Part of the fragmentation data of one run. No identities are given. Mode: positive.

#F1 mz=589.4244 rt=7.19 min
# tall [above 25% of base peak]
589.423
# medium [5-25%]
123.081	157.085	160.119	181.104	207.206	276.145	287.161	333.154	349.202	387.231	393.207	396.376	407.202	451.734	493.267	506.357	553.420

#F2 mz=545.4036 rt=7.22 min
# tall [above 25% of base peak]
545.398
# medium [5-25%]
83.089	167.109	227.110	232.899	255.123	280.154	283.075	306.247	317.150	321.219	328.214	374.973	384.268	384.309	385.309	387.317	543.339

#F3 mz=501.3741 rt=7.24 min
# tall [above 25% of base peak]
501.377
# medium [5-25%]
113.099	141.032	153.075	183.139	209.118	227.126	240.245	247.093	287.101	345.077	354.061	411.244	444.300	457.306	466.367	483.350	484.388

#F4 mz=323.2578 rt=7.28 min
# tall [above 25% of base peak]
95.086	137.136	161.132	163.112	167.107	183.139	201.044	217.130	233.898	241.222	261.893	277.219	305.221	315.370	321.204	321.235

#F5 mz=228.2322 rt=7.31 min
# tall [above 25% of base peak]
121.099	163.965	228.234
# medium [5-25%]
119.040	166.983	209.160	211.092	211.129

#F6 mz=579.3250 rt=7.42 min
# tall [above 25% of base peak]
149.098	161.099	180.918	219.006	235.001	241.120	244.982	262.997	265.220	293.118	319.053	337.066	441.219	449.188	505.258	506.261	579.331
# medium [5-25%]
275.098

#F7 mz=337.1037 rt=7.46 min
# tall [above 25% of base peak]
337.104
# medium [5-25%]
147.115	267.127	285.901	291.208	303.977	320.201	335.204	335.262

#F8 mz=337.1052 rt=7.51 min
# tall [above 25% of base peak]
337.105
# medium [5-25%]
189.171	213.041

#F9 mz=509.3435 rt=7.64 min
# tall [above 25% of base peak]
509.342
# medium [5-25%]
89.058	133.085	171.092	184.053	192.115	201.159	207.097	257.115	265.086	284.329	287.238	327.208	329.251	438.249	472.114	493.417	507.334

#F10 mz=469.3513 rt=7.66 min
# tall [above 25% of base peak]
157.100	175.093	177.157	192.173	195.069	196.138	198.101	205.196	242.190	316.091	325.784	449.383	450.361	451.374	466.411	467.332	467.371	469.353

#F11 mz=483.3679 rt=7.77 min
# tall [above 25% of base peak]
97.100	483.365
# medium [5-25%]
95.084	124.069	126.085	141.091	168.073	171.058	177.125	227.137	254.174	265.038	275.068	292.272	325.284	462.249	474.289	481.361

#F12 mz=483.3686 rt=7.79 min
# tall [above 25% of base peak]
483.367
# medium [5-25%]
97.100	107.086	115.133	125.096	171.102	189.112	191.894	207.106	223.195	239.238	437.320	445.399	460.842	465.376
# short [below 5%]
227.131	261.075	347.229

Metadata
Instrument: maXis
Run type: blank
Method: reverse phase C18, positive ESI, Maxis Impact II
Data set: Lululemon clothes study
MassIVE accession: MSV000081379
